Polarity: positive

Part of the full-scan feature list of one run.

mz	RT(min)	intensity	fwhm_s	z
141.955	0.40	1.3e2	25	-
231.920	0.70	1.0e2	4	-
640.866	0.71	6.6e2	4	-
182.955	0.71	6.0e2	4	-
638.865	0.71	5.5e2	4	-
639.867	0.71	5.2e2	4	-
671.818	0.71	3.8e2	4	-
669.818	0.71	3.8e2	3	-
642.865	0.71	3.5e2	5	-
382.919	0.71	3.3e2	4	-
670.822	0.71	3.0e2	4	-
672.813	0.71	2.5e2	3	-
384.917	0.71	2.4e2	4	-
184.955	0.71	2.4e2	4	1
183.957	0.71	2.1e2	4	-
114.986	0.71	1.9e2	4	-
202.967	0.71	1.5e2	4	-
128.017	0.71	1.5e2	5	-
410.911	0.71	1.4e2	4	-
644.840	0.71	1.4e2	4	-
526.888	0.71	1.2e2	4	-
610.871	0.71	1.1e2	3	-
269.942	0.71	1.0e2	4	-
613.858	0.71	9.8e1	4	-
869.813	0.71	9.2e1	3	-
611.869	0.71	8.9e1	3	-
296.935	0.71	8.6e1	4	-
200.966	0.72	4.2e2	4	-
112.002	0.72	3.8e2	5	-
111.005	0.72	3.7e2	5	-
213.909	0.72	3.4e2	4	-
225.980	0.72	2.9e2	4	-
224.984	0.72	2.7e2	4	-
643.852	0.72	2.2e2	4	-
383.918	0.72	2.1e2	4	-
415.868	0.72	1.4e2	4	-
612.873	0.72	1.3e2	4	-
700.780	0.72	1.2e2	3	-
525.893	0.72	1.1e2	4	-
214.911	0.72	1.1e2	4	-
527.872	0.72	1.1e2	3	-
412.910	0.72	1.0e2	4	-
498.894	0.72	9.1e1	4	-
254.935	0.73	3.1e2	5	-
140.958	0.73	2.9e2	5	-
413.875	0.73	2.6e2	4	-
673.814	0.73	1.7e2	3	-
151.032	0.73	1.4e2	4	-
385.911	0.73	1.4e2	3	-
299.894	0.73	1.2e2	4	-
270.943	0.73	1.2e2	5	-
112.966	0.73	1.1e2	5	-
444.821	0.73	1.0e2	3	-
555.846	0.73	9.7e1	3	-
441.867	0.73	9.1e1	4	-
351.814	0.76	3.7e2	2	-
274.866	0.78	7.9e2	3	-
190.907	0.78	2.7e2	3	-
276.866	0.78	1.9e2	3	-
364.782	0.79	3.0e2	2	-
602.686	0.79	1.1e2	3	-
290.838	0.79	2.1e3	3	-
206.877	0.79	1.3e3	2	-
122.920	0.79	1.1e3	4	-
208.879	0.79	4.0e2	3	-
124.920	0.79	2.1e2	3	-
448.742	0.79	1.9e2	2	-
774.565	0.79	1.4e2	2	-
776.561	0.79	1.1e2	2	-
112.893	0.81	6.1e2	2	-
204.866	0.82	2.7e2	3	-
185.028	0.83	5.7e2	4	-
171.012	0.83	2.7e2	3	-
166.910	0.83	1.4e2	2	-
184.066	0.84	1.6e2	3	-
174.890	0.84	1.4e2	4	-
105.108	0.84	1.2e2	3	-
258.102	0.85	3.4e2	3	-
186.013	0.85	2.5e2	2	-
102.051	0.85	1.6e2	3	-
147.071	0.86	3.6e2	4	-
215.012	0.86	3.0e2	3	-
219.021	0.87	1.8e2	4	-
203.047	0.87	1.6e2	4	-
104.102	0.88	2.6e2	3	-
455.105	0.89	4.6e2	2	-
138.048	0.90	4.5e2	2	-
293.056	0.90	6.5e2	2	-
516.994	0.90	1.6e2	2	-
116.064	0.91	4.4e2	3	-
543.117	0.92	9.4e2	4	1
335.056	0.92	4.8e2	2	1
490.165	0.92	4.6e2	3	-
148.056	0.92	3.4e2	5	-
489.180	0.92	3.0e2	4	-
366.098	0.92	3.0e2	5	-
127.034	0.92	2.0e2	4	-
348.058	0.93	1.1e3	3	-
325.103	0.93	4.5e2	3	-
276.113	0.93	2.9e2	3	-
527.145	0.93	2.2e2	3	-
127.037	0.93	2.2e2	4	-
503.194	0.93	2.2e2	3	-
161.088	0.93	2.0e2	3	-
325.033	0.93	1.7e2	2	-
123.051	0.93	1.6e2	2	-
145.046	0.93	1.5e2	3	-
163.056	0.93	9.0e1	3	-
381.052	0.94	3.6e3	4	-
365.090	0.94	1.5e3	6	-
382.067	0.94	1.1e3	5	-
383.068	0.94	9.1e2	5	-
723.176	0.94	4.8e2	4	-
707.199	0.94	3.8e2	4	1
643.149	0.94	1.3e2	3	-
484.103	0.94	9.4e1	4	-
460.190	0.95	3.3e2	3	-
118.082	0.96	2.4e2	4	-
859.101	0.96	1.2e2	7	-
516.995	0.97	1.6e2	8	-
623.045	0.98	1.1e2	3	-
607.074	0.98	9.0e1	4	-
242.982	0.99	5.5e2	3	1
227.010	0.99	1.8e2	3	-
280.941	0.99	9.5e1	2	-
383.075	1.12	1.1e2	5	-
543.120	1.21	1.3e2	4	-
118.082	1.32	2.2e2	3	-
348.055	1.33	1.2e3	2	-
349.064	1.33	2.6e2	2	-
161.087	1.33	1.1e2	3	-
261.053	1.33	9.0e1	2	-
146.088	1.33	8.7e1	3	-
185.003	1.35	1.1e2	5	-
133.030	1.41	1.0e2	6	-
150.053	1.43	1.6e2	4	-
169.008	1.49	2.1e2	4	-
227.012	1.49	1.2e2	6	-
242.984	1.50	2.3e2	5	-
393.973	1.51	4.3e2	5	1
129.013	1.51	3.7e2	5	-
138.997	1.51	3.6e2	6	1
438.968	1.51	3.6e2	5	-
437.963	1.51	3.5e2	5	-
215.010	1.51	1.8e2	5	1
111.004	1.51	1.3e2	5	-
230.986	1.52	1.6e2	4	-
157.009	1.52	1.2e2	5	-
337.081	1.54	2.8e2	4	2
123.040	1.79	2.8e2	11	1
322.075	1.81	5.7e2	3	-
643.156	1.81	5.1e2	4	1
322.582	1.81	1.8e2	3	-
514.115	1.81	1.2e2	4	1
330.051	1.81	9.0e1	4	-
130.048	1.81	8.7e1	3	-
332.128	1.83	3.2e2	3	-
229.151	1.84	9.7e1	14	1
307.578	1.87	1.5e2	4	-
615.142	1.87	9.8e1	3	-
613.143	1.88	7.1e2	3	-
182.073	1.88	6.1e2	5	1
307.070	1.88	5.5e2	4	1
165.048	1.88	4.5e2	9	1
136.071	1.88	2.7e2	4	1
484.104	1.88	2.0e2	3	1
147.040	1.88	9.7e1	5	-
666.053	1.88	9.1e1	3	-
101.020	1.89	1.4e2	5	-
355.068	1.89	9.4e1	4	-
348.062	1.95	3.9e2	3	1
269.101	1.98	4.1e2	3	-
136.057	1.98	3.5e2	2	-
132.093	2.05	5.8e2	5	-
152.054	2.05	1.0e2	4	-
133.102	2.05	8.8e1	4	-
346.106	2.11	1.4e2	4	-
334.155	2.12	9.4e1	2	-
229.147	2.16	1.3e2	8	-
229.149	2.17	1.3e2	4	-
261.138	2.18	9.3e1	3	-
568.126	2.20	1.0e2	4	-
160.071	2.27	9.8e1	4	1
538.118	2.30	1.1e2	3	-
247.122	2.46	1.2e2	3	-
120.072	2.54	6.8e2	6	-
167.085	2.55	2.2e2	3	-
131.047	2.55	1.0e2	3	-
121.081	2.55	1.5e2	3	-
281.145	2.67	1.6e2	4	-
220.108	2.71	7.6e2	3	-
242.096	2.71	1.2e2	3	-
219.130	2.73	1.9e2	3	-
404.139	2.78	9.4e1	3	-
233.145	2.85	1.3e2	3	-
203.134	2.85	1.1e2	3	-
475.169	2.92	1.9e2	5	-
474.160	2.93	7.1e2	4	-
319.130	2.93	1.1e2	3	-
298.091	3.04	1.0e2	3	-
